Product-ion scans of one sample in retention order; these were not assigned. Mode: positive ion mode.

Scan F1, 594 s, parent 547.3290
| peak_mz | int [%] |
| :-: | :-: |
| 109.065 | 5 |
| 153.094 | 4 |
| 184.077 | 6 |
| 263.047 | 20 |
| 264.044 | 4 |
| 319.111 | 24 |
| 375.170 | 72 |
| 376.180 | 13 |
| 431.237 | 21 |
| 432.240 | 9 |
| 433.254 | 5 |
| 487.297 | 55 |
| 488.297 | 23 |
| 489.303 | 6 |
| 509.270 | 7 |
| 537.003 | 4 |
| 545.302 | 5 |
| 545.401 | 100 |

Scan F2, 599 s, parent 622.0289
| peak_mz | int [%] |
| :-: | :-: |
| 131.961 | 6 |
| 184.077 | 7 |
| 185.011 | 7 |
| 225.076 | 8 |
| 226.913 | 6 |
| 236.169 | 6 |
| 241.943 | 8 |
| 247.933 | 10 |
| 249.150 | 6 |
| 288.935 | 7 |
| 308.909 | 6 |
| 401.181 | 7 |
| 454.434 | 6 |
| 460.876 | 7 |
| 540.009 | 12 |
| 558.026 | 6 |
| 619.304 | 8 |
| 622.031 | 100 |

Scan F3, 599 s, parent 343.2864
| peak_mz | int [%] |
| :-: | :-: |
| 81.070 | 9 |
| 82.062 | 11 |
| 118.094 | 9 |
| 124.999 | 9 |
| 137.059 | 8 |
| 143.000 | 5 |
| 146.083 | 10 |
| 158.957 | 8 |
| 174.901 | 9 |
| 184.073 | 100 |
| 209.009 | 8 |
| 251.200 | 9 |
| 261.897 | 9 |
| 264.269 | 98 |
| 265.274 | 16 |
| 282.297 | 8 |
| 297.898 | 11 |
| 305.238 | 7 |

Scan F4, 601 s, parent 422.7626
| peak_mz | int [%] |
| :-: | :-: |
| 86.096 | 21 |
| 104.110 | 14 |
| 123.156 | 15 |
| 153.017 | 15 |
| 158.978 | 14 |
| 163.017 | 18 |
| 166.059 | 28 |
| 167.038 | 25 |
| 184.075 | 76 |
| 197.076 | 15 |
| 331.215 | 13 |
| 339.167 | 24 |
| 367.193 | 100 |
| 368.201 | 46 |
| 385.203 | 17 |
| 389.259 | 19 |
| 391.268 | 15 |
| 422.758 | 23 |

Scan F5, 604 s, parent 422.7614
| peak_mz | int [%] |
| :-: | :-: |
| 82.012 | 12 |
| 86.098 | 21 |
| 87.102 | 15 |
| 125.000 | 15 |
| 163.015 | 15 |
| 166.062 | 24 |
| 184.073 | 58 |
| 189.005 | 13 |
| 237.075 | 13 |
| 239.993 | 11 |
| 367.196 | 100 |
| 368.198 | 28 |
| 371.205 | 13 |
| 372.180 | 12 |
| 389.252 | 11 |
| 390.266 | 12 |
| 419.254 | 37 |
| 422.763 | 18 |

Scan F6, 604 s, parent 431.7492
| peak_mz | int [%] |
| :-: | :-: |
| 86.096 | 71 |
| 104.109 | 26 |
| 140.981 | 16 |
| 142.995 | 18 |
| 163.016 | 31 |
| 167.027 | 15 |
| 169.032 | 15 |
| 184.072 | 100 |
| 189.006 | 21 |
| 205.019 | 17 |
| 205.051 | 21 |
| 223.028 | 23 |
| 225.039 | 16 |
| 237.099 | 15 |
| 271.082 | 21 |
| 351.176 | 16 |
| 382.170 | 21 |
| 383.174 | 30 |

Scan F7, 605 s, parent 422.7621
| peak_mz | int [%] |
| :-: | :-: |
| 86.098 | 21 |
| 124.999 | 10 |
| 143.002 | 6 |
| 163.017 | 20 |
| 173.018 | 6 |
| 181.027 | 7 |
| 184.075 | 35 |
| 209.007 | 6 |
| 213.123 | 6 |
| 223.122 | 9 |
| 236.232 | 8 |
| 295.202 | 7 |
| 363.175 | 9 |
| 367.195 | 100 |
| 368.200 | 24 |
| 371.253 | 10 |
| 380.268 | 6 |
| 419.258 | 8 |

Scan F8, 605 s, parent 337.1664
| peak_mz | int [%] |
| :-: | :-: |
| 113.061 | 43 |
| 124.990 | 51 |
| 142.993 | 54 |
| 153.992 | 73 |
| 169.029 | 57 |
| 174.988 | 64 |
| 179.012 | 44 |
| 183.028 | 43 |
| 189.008 | 100 |
| 192.006 | 73 |
| 199.001 | 40 |
| 205.020 | 51 |
| 213.018 | 50 |
| 253.076 | 44 |
| 292.888 | 41 |
| 296.817 | 44 |
| 296.897 | 51 |
| 301.278 | 54 |

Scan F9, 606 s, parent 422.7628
| peak_mz | int [%] |
| :-: | :-: |
| 86.095 | 28 |
| 163.008 | 8 |
| 169.017 | 10 |
| 184.074 | 86 |
| 225.039 | 12 |
| 255.081 | 9 |
| 290.130 | 8 |
| 337.165 | 13 |
| 339.166 | 14 |
| 367.198 | 100 |
| 368.196 | 29 |
| 369.190 | 10 |
| 371.187 | 11 |
| 380.263 | 9 |
| 385.219 | 10 |
| 390.260 | 16 |
| 421.236 | 10 |
| 422.763 | 16 |

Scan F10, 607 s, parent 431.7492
| peak_mz | int [%] |
| :-: | :-: |
| 86.096 | 37 |
| 124.998 | 26 |
| 140.985 | 17 |
| 155.000 | 17 |
| 163.015 | 42 |
| 184.075 | 100 |
| 189.004 | 20 |
| 191.000 | 16 |
| 209.015 | 23 |
| 212.040 | 17 |
| 213.018 | 20 |
| 233.085 | 16 |
| 238.048 | 19 |
| 343.196 | 15 |
| 382.173 | 23 |
| 385.182 | 17 |
| 393.268 | 15 |
| 419.250 | 28 |

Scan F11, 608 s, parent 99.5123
| peak_mz | int [%] |
| :-: | :-: |
| 79.000 | 33 |
| 88.004 | 100 |
| 89.004 | 38 |
| 93.001 | 37 |
| 97.008 | 84 |
| 98.002 | 15 |

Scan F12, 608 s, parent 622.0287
| peak_mz | int [%] |
| :-: | :-: |
| 101.069 | 6 |
| 149.079 | 6 |
| 205.118 | 6 |
| 228.908 | 13 |
| 248.910 | 8 |
| 255.013 | 6 |
| 269.940 | 17 |
| 274.930 | 7 |
| 285.944 | 7 |
| 287.950 | 10 |
| 290.933 | 8 |
| 295.100 | 7 |
| 381.124 | 6 |
| 393.971 | 6 |
| 470.088 | 6 |
| 475.999 | 9 |
| 540.009 | 12 |
| 622.029 | 100 |

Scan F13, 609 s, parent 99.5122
| peak_mz | int [%] |
| :-: | :-: |
| 79.998 | 14 |
| 83.997 | 9 |
| 87.003 | 11 |
| 88.003 | 36 |
| 89.002 | 12 |
| 96.008 | 9 |
| 97.010 | 100 |
| 98.006 | 19 |

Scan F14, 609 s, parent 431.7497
| peak_mz | int [%] |
| :-: | :-: |
| 140.990 | 15 |
| 142.083 | 13 |
| 163.014 | 46 |
| 166.061 | 15 |
| 167.029 | 14 |
| 174.985 | 24 |
| 177.021 | 18 |
| 181.033 | 17 |
| 184.075 | 100 |
| 189.011 | 19 |
| 191.004 | 26 |
| 199.006 | 20 |
| 205.012 | 16 |
| 221.001 | 19 |
| 229.031 | 17 |
| 263.056 | 18 |
| 279.068 | 13 |
| 419.257 | 32 |

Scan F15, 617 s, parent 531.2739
| peak_mz | int [%] |
| :-: | :-: |
| 81.071 | 6 |
| 111.042 | 5 |
| 118.097 | 4 |
| 119.085 | 100 |
| 120.088 | 8 |
| 133.064 | 14 |
| 135.080 | 7 |
| 140.984 | 6 |
| 178.997 | 4 |
| 229.062 | 4 |
| 251.049 | 6 |
| 263.126 | 14 |
| 264.134 | 7 |
| 307.111 | 4 |
| 390.199 | 4 |
| 411.183 | 5 |
| 438.332 | 4 |
| 460.000 | 4 |

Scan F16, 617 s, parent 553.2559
| peak_mz | int [%] |
| :-: | :-: |
| 184.075 | 7 |
| 277.156 | 7 |
| 311.162 | 7 |
| 355.071 | 6 |
| 372.108 | 8 |
| 385.273 | 6 |
| 419.182 | 7 |
| 420.176 | 11 |
| 478.326 | 8 |
| 502.697 | 7 |
| 511.185 | 7 |
| 514.611 | 6 |
| 528.000 | 6 |
| 528.979 | 8 |
| 536.965 | 7 |
| 550.335 | 7 |
| 551.259 | 9 |
| 553.255 | 100 |

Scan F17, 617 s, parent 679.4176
| peak_mz | int [%] |
| :-: | :-: |
| 104.105 | 5 |
| 124.080 | 5 |
| 166.063 | 4 |
| 183.066 | 5 |
| 184.074 | 16 |
| 219.174 | 6 |
| 293.167 | 5 |
| 477.240 | 5 |
| 608.364 | 5 |
| 609.078 | 4 |
| 631.070 | 5 |
| 659.270 | 5 |
| 675.553 | 5 |
| 676.557 | 11 |
| 677.390 | 6 |
| 677.497 | 6 |
| 677.558 | 6 |
| 679.417 | 100 |

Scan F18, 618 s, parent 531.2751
| peak_mz | int [%] |
| :-: | :-: |
| 86.094 | 8 |
| 119.085 | 100 |
| 133.064 | 26 |
| 133.104 | 11 |
| 162.949 | 9 |
| 163.015 | 9 |
| 183.824 | 8 |
| 184.073 | 22 |
| 199.112 | 10 |
| 209.087 | 10 |
| 225.074 | 11 |
| 292.156 | 16 |
| 307.106 | 20 |
| 397.204 | 9 |
| 413.459 | 9 |
| 465.655 | 9 |
| 475.309 | 10 |
| 484.221 | 9 |

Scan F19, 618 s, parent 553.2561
| peak_mz | int [%] |
| :-: | :-: |
| 95.007 | 11 |
| 115.961 | 10 |
| 185.071 | 17 |
| 191.067 | 15 |
| 224.064 | 11 |
| 272.008 | 10 |
| 297.085 | 12 |
| 367.191 | 27 |
| 419.178 | 15 |
| 422.761 | 14 |
| 471.366 | 14 |
| 471.990 | 12 |
| 499.684 | 13 |
| 528.988 | 19 |
| 529.492 | 10 |
| 536.986 | 14 |
| 551.289 | 20 |
| 553.256 | 100 |

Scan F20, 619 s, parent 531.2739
| peak_mz | int [%] |
| :-: | :-: |
| 119.085 | 100 |
| 125.057 | 8 |
| 192.995 | 10 |
| 196.944 | 11 |
| 209.122 | 7 |
| 255.005 | 9 |
| 255.127 | 7 |
| 299.061 | 14 |
| 332.143 | 9 |
| 351.177 | 7 |
| 386.222 | 8 |
| 399.229 | 9 |
| 420.233 | 10 |
| 427.214 | 8 |
| 448.126 | 9 |
| 476.320 | 8 |
| 500.215 | 13 |
| 506.207 | 11 |

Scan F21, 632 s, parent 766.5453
| peak_mz | int [%] |
| :-: | :-: |
| 86.097 | 4 |
| 124.999 | 7 |
| 146.982 | 4 |
| 166.060 | 1 |
| 184.073 | 100 |
| 185.077 | 4 |
| 561.487 | 1 |
| 583.467 | 2 |
| 707.464 | 2 |
| 708.448 | 1 |
| 764.558 | 12 |
| 766.548 | 13 |

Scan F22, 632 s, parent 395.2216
| peak_mz | int [%] |
| :-: | :-: |
| 125.005 | 22 |
| 140.990 | 20 |
| 173.011 | 26 |
| 174.987 | 19 |
| 176.985 | 30 |
| 184.073 | 25 |
| 189.004 | 44 |
| 201.003 | 25 |
| 262.258 | 18 |
| 313.177 | 18 |
| 331.180 | 37 |
| 333.175 | 24 |
| 349.191 | 87 |
| 350.188 | 20 |
| 351.180 | 24 |
| 367.200 | 100 |
| 372.209 | 31 |
| 390.202 | 20 |

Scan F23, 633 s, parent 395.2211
| peak_mz | int [%] |
| :-: | :-: |
| 116.975 | 35 |
| 125.000 | 32 |
| 158.991 | 32 |
| 173.011 | 37 |
| 184.074 | 82 |
| 185.008 | 23 |
| 189.004 | 30 |
| 217.034 | 27 |
| 258.011 | 21 |
| 313.163 | 57 |
| 313.194 | 27 |
| 331.178 | 58 |
| 335.238 | 28 |
| 349.184 | 100 |
| 351.182 | 43 |
| 353.208 | 23 |
| 367.199 | 54 |
| 369.195 | 48 |

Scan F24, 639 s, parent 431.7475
| peak_mz | int [%] |
| :-: | :-: |
| 121.099 | 14 |
| 124.998 | 38 |
| 163.017 | 15 |
| 166.066 | 13 |
| 167.005 | 25 |
| 170.998 | 22 |
| 181.018 | 14 |
| 184.076 | 100 |
| 189.000 | 28 |
| 191.004 | 14 |
| 209.009 | 14 |
| 219.007 | 14 |
| 233.079 | 18 |
| 247.049 | 15 |
| 249.044 | 14 |
| 259.086 | 16 |
| 419.259 | 24 |
| 420.257 | 18 |

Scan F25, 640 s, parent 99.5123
| peak_mz | int [%] |
| :-: | :-: |
| 79.000 | 16 |
| 81.919 | 3 |
| 84.992 | 6 |
| 88.005 | 62 |
| 90.953 | 4 |
| 97.010 | 100 |
| 98.005 | 24 |

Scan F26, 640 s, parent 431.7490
| peak_mz | int [%] |
| :-: | :-: |
| 86.097 | 30 |
| 125.001 | 53 |
| 163.011 | 40 |
| 163.989 | 16 |
| 166.060 | 16 |
| 184.073 | 100 |
| 189.005 | 50 |
| 193.050 | 15 |
| 199.022 | 19 |
| 201.010 | 14 |
| 210.996 | 14 |
| 212.012 | 16 |
| 227.036 | 18 |
| 237.039 | 15 |
| 255.010 | 15 |
| 258.012 | 18 |
| 267.090 | 24 |
| 337.182 | 15 |

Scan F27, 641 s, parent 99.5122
| peak_mz | int [%] |
| :-: | :-: |
| 78.998 | 60 |
| 88.004 | 78 |
| 88.046 | 4 |
| 89.001 | 9 |
| 96.012 | 13 |
| 97.010 | 100 |
| 97.084 | 13 |
| 98.006 | 66 |

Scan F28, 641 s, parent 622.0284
| peak_mz | int [%] |
| :-: | :-: |
| 101.069 | 6 |
| 170.107 | 6 |
| 197.078 | 6 |
| 267.955 | 7 |
| 289.941 | 9 |
| 290.929 | 6 |
| 292.914 | 8 |
| 332.938 | 7 |
| 385.173 | 7 |
| 410.265 | 6 |
| 456.244 | 6 |
| 504.338 | 11 |
| 505.362 | 13 |
| 539.986 | 8 |
| 571.451 | 7 |
| 617.420 | 7 |
| 618.394 | 6 |
| 622.031 | 100 |

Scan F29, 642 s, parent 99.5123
| peak_mz | int [%] |
| :-: | :-: |
| 74.968 | 3 |
| 79.000 | 6 |
| 79.995 | 8 |
| 83.997 | 8 |
| 86.940 | 3 |
| 88.004 | 85 |
| 89.002 | 6 |
| 97.011 | 100 |
| 97.068 | 7 |
| 98.008 | 27 |

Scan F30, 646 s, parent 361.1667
| peak_mz | int [%] |
| :-: | :-: |
| 112.987 | 12 |
| 124.997 | 14 |
| 184.073 | 100 |
| 185.077 | 11 |
| 191.982 | 10 |
| 193.154 | 9 |
| 217.167 | 9 |
| 227.022 | 10 |
| 233.062 | 10 |
| 237.063 | 9 |
| 241.055 | 15 |
| 250.247 | 14 |
| 251.253 | 10 |
| 264.267 | 50 |
| 269.175 | 11 |
| 284.292 | 10 |
| 304.776 | 9 |
| 359.335 | 9 |

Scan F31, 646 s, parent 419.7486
| peak_mz | int [%] |
| :-: | :-: |
| 86.096 | 64 |
| 124.997 | 19 |
| 131.001 | 16 |
| 140.986 | 22 |
| 163.017 | 42 |
| 166.064 | 19 |
| 167.005 | 19 |
| 174.988 | 21 |
| 181.026 | 17 |
| 184.073 | 100 |
| 189.007 | 20 |
| 201.005 | 17 |
| 203.019 | 25 |
| 211.027 | 19 |
| 263.059 | 19 |
| 358.175 | 17 |
| 361.172 | 25 |
| 363.166 | 24 |

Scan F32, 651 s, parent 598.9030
| peak_mz | int [%] |
| :-: | :-: |
| 86.096 | 18 |
| 125.000 | 14 |
| 163.014 | 7 |
| 184.072 | 17 |
| 185.010 | 10 |
| 223.026 | 8 |
| 292.128 | 9 |
| 358.174 | 15 |
| 359.155 | 8 |
| 361.170 | 22 |
| 362.168 | 11 |
| 363.166 | 20 |
| 419.254 | 12 |
| 419.749 | 12 |
| 420.259 | 12 |
| 420.749 | 16 |
| 478.329 | 100 |
| 479.335 | 25 |

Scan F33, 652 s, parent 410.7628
| peak_mz | int [%] |
| :-: | :-: |
| 86.098 | 11 |
| 133.093 | 11 |
| 157.104 | 11 |
| 181.027 | 19 |
| 184.076 | 30 |
| 222.967 | 14 |
| 223.025 | 12 |
| 231.071 | 15 |
| 240.034 | 14 |
| 247.136 | 11 |
| 283.130 | 13 |
| 295.199 | 14 |
| 343.198 | 100 |
| 344.198 | 40 |
| 345.186 | 13 |
| 361.207 | 58 |
| 362.204 | 13 |
| 363.125 | 12 |

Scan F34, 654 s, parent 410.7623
| peak_mz | int [%] |
| :-: | :-: |
| 86.097 | 15 |
| 109.063 | 11 |
| 163.014 | 15 |
| 184.073 | 14 |
| 229.080 | 10 |
| 239.110 | 15 |
| 294.154 | 10 |
| 319.168 | 10 |
| 322.009 | 11 |
| 331.305 | 12 |
| 340.188 | 13 |
| 343.195 | 100 |
| 344.197 | 32 |
| 361.211 | 35 |
| 362.214 | 15 |
| 388.262 | 14 |
| 389.756 | 9 |
| 397.271 | 9 |

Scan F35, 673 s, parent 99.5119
| peak_mz | int [%] |
| :-: | :-: |
| 78.999 | 24 |
| 83.996 | 7 |
| 84.944 | 5 |
| 88.004 | 60 |
| 89.000 | 15 |
| 97.010 | 100 |
| 98.008 | 40 |

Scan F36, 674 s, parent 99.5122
| peak_mz | int [%] |
| :-: | :-: |
| 78.999 | 9 |
| 83.997 | 4 |
| 88.004 | 78 |
| 89.002 | 9 |
| 92.947 | 5 |
| 93.002 | 11 |
| 97.010 | 100 |
| 98.004 | 3 |

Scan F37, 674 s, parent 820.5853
| peak_mz | int [%] |
| :-: | :-: |
| 86.095 | 2 |
| 125.000 | 10 |
| 146.982 | 3 |
| 163.018 | 1 |
| 184.073 | 100 |
| 185.076 | 10 |
| 186.078 | 3 |
| 313.278 | 2 |
| 363.989 | 2 |
| 478.325 | 2 |
| 479.335 | 1 |
| 504.341 | 3 |
| 526.333 | 9 |
| 527.334 | 2 |
| 528.333 | 2 |
| 804.559 | 3 |
| 808.576 | 3 |
| 820.584 | 10 |

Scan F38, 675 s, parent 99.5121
| peak_mz | int [%] |
| :-: | :-: |
| 76.986 | 6 |
| 78.999 | 13 |
| 79.996 | 7 |
| 88.005 | 94 |
| 89.003 | 8 |
| 93.999 | 9 |
| 97.008 | 100 |
| 98.008 | 57 |

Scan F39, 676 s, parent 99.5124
| peak_mz | int [%] |
| :-: | :-: |
| 78.999 | 18 |
| 79.999 | 7 |
| 87.973 | 10 |
| 88.005 | 100 |
| 88.121 | 9 |
| 89.000 | 25 |
| 97.009 | 68 |
| 97.937 | 10 |
| 97.951 | 8 |
| 98.007 | 40 |

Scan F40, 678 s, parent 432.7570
| peak_mz | int [%] |
| :-: | :-: |
| 81.070 | 9 |
| 86.095 | 16 |
| 124.999 | 38 |
| 163.015 | 32 |
| 174.988 | 16 |
| 176.994 | 9 |
| 184.074 | 100 |
| 185.078 | 8 |
| 203.019 | 8 |
| 204.990 | 8 |
| 209.077 | 8 |
| 219.032 | 9 |
| 233.082 | 8 |
| 239.995 | 9 |
| 263.059 | 10 |
| 358.171 | 17 |
| 361.179 | 12 |
| 362.168 | 12 |

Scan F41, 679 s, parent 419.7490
| peak_mz | int [%] |
| :-: | :-: |
| 86.096 | 49 |
| 125.001 | 39 |
| 140.985 | 18 |
| 155.016 | 16 |
| 155.985 | 15 |
| 163.015 | 38 |
| 184.073 | 100 |
| 189.003 | 24 |
| 191.003 | 17 |
| 205.015 | 16 |
| 211.025 | 20 |
| 213.025 | 23 |
| 223.026 | 20 |
| 229.041 | 22 |
| 263.058 | 16 |
| 358.170 | 18 |
| 359.167 | 15 |
| 361.170 | 42 |

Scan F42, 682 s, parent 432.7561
| peak_mz | int [%] |
| :-: | :-: |
| 86.096 | 38 |
| 124.997 | 31 |
| 153.992 | 11 |
| 154.966 | 12 |
| 174.990 | 16 |
| 181.025 | 11 |
| 184.075 | 100 |
| 185.075 | 12 |
| 189.008 | 16 |
| 199.005 | 14 |
| 203.017 | 19 |
| 213.020 | 14 |
| 225.025 | 19 |
| 249.042 | 14 |
| 264.274 | 12 |
| 358.171 | 12 |
| 361.168 | 24 |
| 419.262 | 13 |

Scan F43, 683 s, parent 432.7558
| peak_mz | int [%] |
| :-: | :-: |
| 86.096 | 14 |
| 124.967 | 10 |
| 125.000 | 22 |
| 130.998 | 11 |
| 140.982 | 13 |
| 155.001 | 11 |
| 163.016 | 22 |
| 166.999 | 11 |
| 174.991 | 14 |
| 176.999 | 10 |
| 181.022 | 9 |
| 184.073 | 100 |
| 185.010 | 13 |
| 189.007 | 11 |
| 203.023 | 15 |
| 211.033 | 10 |
| 263.051 | 12 |
| 419.251 | 10 |

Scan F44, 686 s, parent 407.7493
| peak_mz | int [%] |
| :-: | :-: |
| 86.096 | 28 |
| 124.998 | 24 |
| 163.015 | 31 |
| 165.017 | 12 |
| 184.073 | 71 |
| 185.007 | 16 |
| 187.008 | 16 |
| 189.007 | 43 |
| 200.999 | 12 |
| 225.042 | 14 |
| 240.103 | 12 |
| 334.169 | 37 |
| 335.156 | 13 |
| 335.172 | 16 |
| 337.167 | 100 |
| 338.173 | 24 |
| 339.164 | 24 |
| 352.183 | 13 |

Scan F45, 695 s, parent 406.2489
| peak_mz | int [%] |
| :-: | :-: |
| 86.096 | 37 |
| 125.000 | 34 |
| 153.020 | 15 |
| 163.016 | 39 |
| 170.994 | 11 |
| 171.015 | 10 |
| 174.990 | 21 |
| 181.025 | 11 |
| 184.074 | 49 |
| 189.005 | 20 |
| 191.002 | 12 |
| 203.023 | 9 |
| 225.042 | 14 |
| 334.167 | 19 |
| 335.154 | 15 |
| 337.169 | 100 |
| 338.168 | 22 |
| 339.167 | 32 |

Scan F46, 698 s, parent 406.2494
| peak_mz | int [%] |
| :-: | :-: |
| 86.095 | 36 |
| 125.000 | 24 |
| 140.985 | 12 |
| 163.016 | 25 |
| 167.031 | 12 |
| 170.994 | 23 |
| 174.991 | 13 |
| 184.074 | 48 |
| 185.010 | 16 |
| 189.007 | 16 |
| 225.043 | 16 |
| 239.058 | 11 |
| 334.171 | 29 |
| 335.147 | 12 |
| 335.174 | 10 |
| 337.168 | 100 |
| 338.169 | 12 |
| 339.163 | 16 |

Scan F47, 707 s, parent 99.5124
| peak_mz | int [%] |
| :-: | :-: |
| 78.997 | 10 |
| 80.000 | 7 |
| 83.992 | 8 |
| 88.004 | 97 |
| 89.000 | 18 |
| 91.988 | 10 |
| 93.999 | 8 |
| 97.009 | 100 |
| 98.006 | 53 |

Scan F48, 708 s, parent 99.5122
| peak_mz | int [%] |
| :-: | :-: |
| 88.004 | 60 |
| 89.003 | 23 |
| 97.010 | 100 |
| 98.008 | 15 |

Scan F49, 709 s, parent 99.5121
| peak_mz | int [%] |
| :-: | :-: |
| 79.000 | 18 |
| 79.994 | 13 |
| 88.005 | 68 |
| 97.008 | 100 |
| 98.010 | 20 |

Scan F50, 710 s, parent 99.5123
| peak_mz | int [%] |
| :-: | :-: |
| 79.001 | 16 |
| 81.034 | 8 |
| 88.004 | 33 |
| 93.003 | 6 |
| 97.009 | 100 |
| 98.005 | 7 |

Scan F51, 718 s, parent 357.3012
| peak_mz | int [%] |
| :-: | :-: |
| 86.096 | 13 |
| 95.081 | 17 |
| 137.134 | 9 |
| 184.051 | 16 |
| 184.074 | 100 |
| 185.076 | 10 |
| 204.040 | 12 |
| 214.048 | 9 |
| 238.246 | 9 |
| 264.275 | 49 |
| 271.047 | 8 |
| 277.048 | 8 |
| 285.286 | 7 |
| 310.310 | 6 |
| 355.274 | 11 |

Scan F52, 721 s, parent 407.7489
| peak_mz | int [%] |
| :-: | :-: |
| 86.095 | 38 |
| 155.011 | 15 |
| 163.013 | 38 |
| 181.024 | 15 |
| 184.073 | 100 |
| 185.011 | 20 |
| 189.005 | 39 |
| 191.000 | 26 |
| 203.023 | 26 |
| 205.052 | 17 |
| 211.026 | 15 |
| 239.057 | 15 |
| 334.166 | 14 |
| 335.153 | 32 |
| 337.167 | 97 |
| 338.169 | 33 |
| 339.160 | 33 |
| 407.746 | 44 |

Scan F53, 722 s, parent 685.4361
| peak_mz | int [%] |
| :-: | :-: |
| 85.065 | 3 |
| 177.114 | 2 |
| 184.073 | 17 |
| 224.062 | 3 |
| 233.108 | 3 |
| 235.132 | 2 |
| 341.022 | 3 |
| 351.188 | 2 |
| 420.260 | 2 |
| 461.853 | 2 |
| 478.268 | 2 |
| 496.259 | 2 |
| 566.136 | 3 |
| 566.355 | 3 |
| 668.857 | 2 |
| 670.509 | 3 |
| 683.528 | 2 |
| 685.435 | 100 |

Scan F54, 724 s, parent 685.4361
| peak_mz | int [%] |
| :-: | :-: |
| 91.058 | 2 |
| 104.104 | 2 |
| 149.046 | 2 |
| 184.074 | 25 |
| 244.999 | 2 |
| 278.690 | 3 |
| 327.074 | 2 |
| 337.189 | 2 |
| 342.019 | 2 |
| 380.015 | 3 |
| 389.292 | 3 |
| 436.313 | 3 |
| 459.387 | 2 |
| 496.263 | 2 |
| 498.274 | 3 |
| 683.238 | 2 |
| 683.395 | 2 |
| 685.435 | 100 |

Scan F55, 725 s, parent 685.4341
| peak_mz | int [%] |
| :-: | :-: |
| 124.125 | 5 |
| 166.061 | 3 |
| 167.004 | 3 |
| 184.074 | 20 |
| 185.072 | 3 |
| 207.038 | 4 |
| 265.165 | 4 |
| 311.254 | 3 |
| 324.150 | 4 |
| 370.187 | 3 |
| 371.105 | 3 |
| 387.204 | 3 |
| 425.256 | 3 |
| 502.339 | 3 |
| 628.514 | 3 |
| 665.455 | 4 |
| 682.352 | 4 |
| 685.434 | 100 |

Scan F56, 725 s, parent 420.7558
| peak_mz | int [%] |
| :-: | :-: |
| 86.099 | 17 |
| 140.985 | 24 |
| 156.978 | 19 |
| 163.016 | 82 |
| 169.017 | 19 |
| 174.987 | 45 |
| 181.026 | 25 |
| 184.073 | 100 |
| 185.009 | 28 |
| 185.075 | 16 |
| 189.008 | 38 |
| 195.070 | 18 |
| 225.042 | 16 |
| 258.000 | 15 |
| 334.175 | 16 |
| 337.165 | 73 |
| 338.167 | 19 |
| 339.159 | 30 |

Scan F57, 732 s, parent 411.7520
| peak_mz | int [%] |
| :-: | :-: |
| 86.095 | 15 |
| 102.090 | 17 |
| 124.998 | 27 |
| 167.038 | 12 |
| 184.044 | 12 |
| 184.074 | 100 |
| 185.004 | 12 |
| 187.022 | 11 |
| 196.030 | 12 |
| 209.031 | 14 |
| 215.983 | 11 |
| 230.041 | 16 |
| 339.167 | 17 |
| 343.170 | 11 |
| 360.178 | 11 |
| 394.272 | 11 |
| 403.753 | 11 |
| 411.750 | 26 |

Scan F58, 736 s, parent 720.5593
| peak_mz | int [%] |
| :-: | :-: |
| 86.095 | 4 |
| 125.000 | 8 |
| 184.073 | 100 |
| 185.076 | 8 |
| 327.080 | 6 |
| 383.138 | 9 |
| 439.204 | 5 |
| 495.261 | 9 |
| 496.271 | 3 |
| 551.328 | 5 |
| 577.515 | 6 |
| 578.517 | 4 |
| 607.392 | 3 |
| 663.454 | 15 |
| 664.450 | 2 |
| 717.567 | 7 |
| 718.585 | 5 |
| 720.556 | 15 |

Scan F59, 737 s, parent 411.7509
| peak_mz | int [%] |
| :-: | :-: |
| 86.094 | 28 |
| 107.088 | 14 |
| 109.107 | 14 |
| 142.979 | 14 |
| 153.992 | 17 |
| 171.029 | 17 |
| 184.074 | 100 |
| 191.000 | 26 |
| 195.030 | 19 |
| 207.009 | 19 |
| 221.029 | 13 |
| 244.000 | 18 |
| 259.067 | 13 |
| 343.190 | 13 |
| 357.826 | 15 |
| 394.236 | 14 |
| 403.266 | 16 |
| 409.743 | 14 |

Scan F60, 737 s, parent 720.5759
| peak_mz | int [%] |
| :-: | :-: |
| 86.095 | 2 |
| 98.985 | 2 |
| 125.001 | 3 |
| 184.073 | 100 |
| 185.075 | 8 |
| 383.140 | 3 |
| 439.204 | 7 |
| 495.267 | 13 |
| 551.340 | 3 |
| 577.520 | 9 |
| 578.521 | 4 |
| 607.393 | 6 |
| 608.388 | 3 |
| 663.467 | 6 |
| 664.426 | 3 |
| 685.435 | 4 |
| 717.566 | 10 |
| 718.577 | 5 |

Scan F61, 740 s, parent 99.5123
| peak_mz | int [%] |
| :-: | :-: |
| 78.999 | 14 |
| 79.999 | 5 |
| 88.004 | 33 |
| 89.001 | 5 |
| 97.010 | 100 |
| 98.006 | 13 |

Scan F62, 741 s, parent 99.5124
| peak_mz | int [%] |
| :-: | :-: |
| 78.999 | 13 |
| 88.003 | 54 |
| 90.001 | 14 |
| 97.011 | 100 |
| 98.007 | 13 |

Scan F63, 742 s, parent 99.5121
| peak_mz | int [%] |
| :-: | :-: |
| 78.998 | 10 |
| 79.997 | 9 |
| 83.080 | 7 |
| 83.996 | 7 |
| 88.005 | 100 |
| 89.001 | 8 |
| 91.988 | 7 |
| 97.010 | 97 |
| 98.007 | 20 |

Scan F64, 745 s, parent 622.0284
| peak_mz | int [%] |
| :-: | :-: |
| 81.070 | 6 |
| 89.061 | 5 |
| 141.984 | 5 |
| 153.050 | 5 |
| 234.042 | 6 |
| 286.943 | 6 |
| 289.980 | 5 |
| 290.072 | 5 |
| 341.163 | 7 |
| 393.967 | 8 |
| 413.957 | 5 |
| 450.240 | 6 |
| 477.837 | 5 |
| 502.354 | 5 |
| 540.006 | 12 |
| 574.565 | 5 |
| 619.399 | 9 |
| 622.029 | 100 |

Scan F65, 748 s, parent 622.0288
| peak_mz | int [%] |
| :-: | :-: |
| 125.074 | 7 |
| 168.003 | 7 |
| 205.926 | 6 |
| 232.923 | 7 |
| 245.936 | 13 |
| 246.915 | 7 |
| 247.930 | 5 |
| 265.951 | 7 |
| 271.928 | 5 |
| 319.993 | 6 |
| 352.946 | 5 |
| 475.999 | 11 |
| 540.006 | 7 |
| 558.020 | 7 |
| 559.017 | 12 |
| 619.396 | 16 |
| 620.412 | 8 |
| 622.033 | 100 |

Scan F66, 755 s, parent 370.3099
| peak_mz | int [%] |
| :-: | :-: |
| 90.054 | 18 |
| 95.094 | 15 |
| 121.104 | 16 |
| 151.075 | 13 |
| 184.073 | 100 |
| 201.154 | 9 |
| 234.121 | 18 |
| 262.255 | 54 |
| 264.261 | 12 |
| 265.310 | 7 |
| 284.278 | 14 |
| 285.011 | 15 |
| 295.230 | 9 |
| 296.249 | 16 |
| 307.174 | 7 |
| 313.185 | 19 |
| 356.066 | 10 |
| 368.432 | 47 |

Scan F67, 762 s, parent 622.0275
| peak_mz | int [%] |
| :-: | :-: |
| 163.073 | 9 |
| 164.961 | 9 |
| 183.067 | 11 |
| 228.910 | 19 |
| 247.940 | 14 |
| 265.253 | 9 |
| 294.936 | 8 |
| 305.284 | 10 |
| 331.956 | 13 |
| 396.952 | 11 |
| 443.845 | 9 |
| 455.985 | 19 |
| 475.984 | 10 |
| 540.000 | 24 |
| 596.701 | 9 |
| 618.373 | 9 |
| 619.341 | 8 |
| 622.031 | 100 |

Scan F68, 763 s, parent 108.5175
| peak_mz | int [%] |
| :-: | :-: |
| 78.999 | 31 |
| 81.938 | 31 |
| 88.002 | 58 |
| 97.006 | 52 |
| 105.995 | 25 |
| 106.016 | 100 |

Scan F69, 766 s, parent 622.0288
| peak_mz | int [%] |
| :-: | :-: |
| 163.074 | 6 |
| 182.969 | 7 |
| 203.924 | 6 |
| 206.155 | 6 |
| 208.126 | 6 |
| 222.984 | 6 |
| 245.937 | 6 |
| 247.995 | 6 |
| 249.961 | 7 |
| 267.940 | 11 |
| 311.945 | 7 |
| 336.198 | 6 |
| 353.116 | 6 |
| 476.000 | 7 |
| 478.982 | 6 |
| 539.987 | 8 |
| 558.010 | 7 |
| 622.029 | 100 |

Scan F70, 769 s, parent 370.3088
| peak_mz | int [%] |
| :-: | :-: |
| 82.074 | 17 |
| 92.060 | 15 |
| 101.058 | 22 |
| 109.106 | 33 |
| 109.956 | 11 |
| 123.043 | 13 |
| 134.102 | 19 |
| 167.072 | 11 |
| 169.012 | 14 |
| 169.098 | 14 |
| 184.075 | 100 |
| 193.084 | 17 |
| 193.123 | 13 |
| 199.002 | 12 |
| 236.238 | 12 |
| 262.255 | 40 |
| 368.384 | 19 |
| 368.428 | 37 |

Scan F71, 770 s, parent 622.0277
| peak_mz | int [%] |
| :-: | :-: |
| 163.978 | 5 |
| 187.941 | 4 |
| 228.911 | 5 |
| 246.916 | 7 |
| 249.894 | 5 |
| 263.895 | 5 |
| 283.046 | 5 |
| 287.945 | 21 |
| 288.927 | 5 |
| 331.952 | 6 |
| 393.307 | 5 |
| 457.986 | 5 |
| 475.991 | 11 |
| 532.354 | 5 |
| 540.004 | 17 |
| 558.005 | 5 |
| 619.400 | 10 |
| 622.029 | 100 |

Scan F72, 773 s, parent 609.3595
| peak_mz | int [%] |
| :-: | :-: |
| 95.074 | 3 |
| 143.007 | 5 |
| 168.039 | 3 |
| 175.111 | 3 |
| 211.062 | 3 |
| 227.089 | 3 |
| 227.129 | 3 |
| 254.107 | 3 |
| 279.157 | 3 |
| 281.260 | 3 |
| 285.294 | 4 |
| 307.153 | 4 |
| 375.174 | 3 |
| 497.252 | 3 |
| 565.558 | 3 |
| 605.413 | 3 |
| 607.398 | 4 |
| 609.363 | 100 |

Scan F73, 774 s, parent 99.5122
| peak_mz | int [%] |
| :-: | :-: |
| 79.000 | 12 |
| 79.996 | 25 |
| 81.072 | 10 |
| 81.993 | 11 |
| 82.063 | 8 |
| 84.000 | 11 |
| 88.004 | 86 |
| 89.003 | 46 |
| 93.005 | 20 |
| 96.892 | 6 |
| 97.011 | 100 |
| 98.008 | 33 |

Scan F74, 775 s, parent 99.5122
| peak_mz | int [%] |
| :-: | :-: |
| 79.001 | 11 |
| 88.004 | 56 |
| 89.001 | 10 |
| 97.010 | 100 |
| 98.007 | 18 |

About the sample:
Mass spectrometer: maXis 4G
Run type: blank
Dataset: Nobel twin study blood plasma
Repository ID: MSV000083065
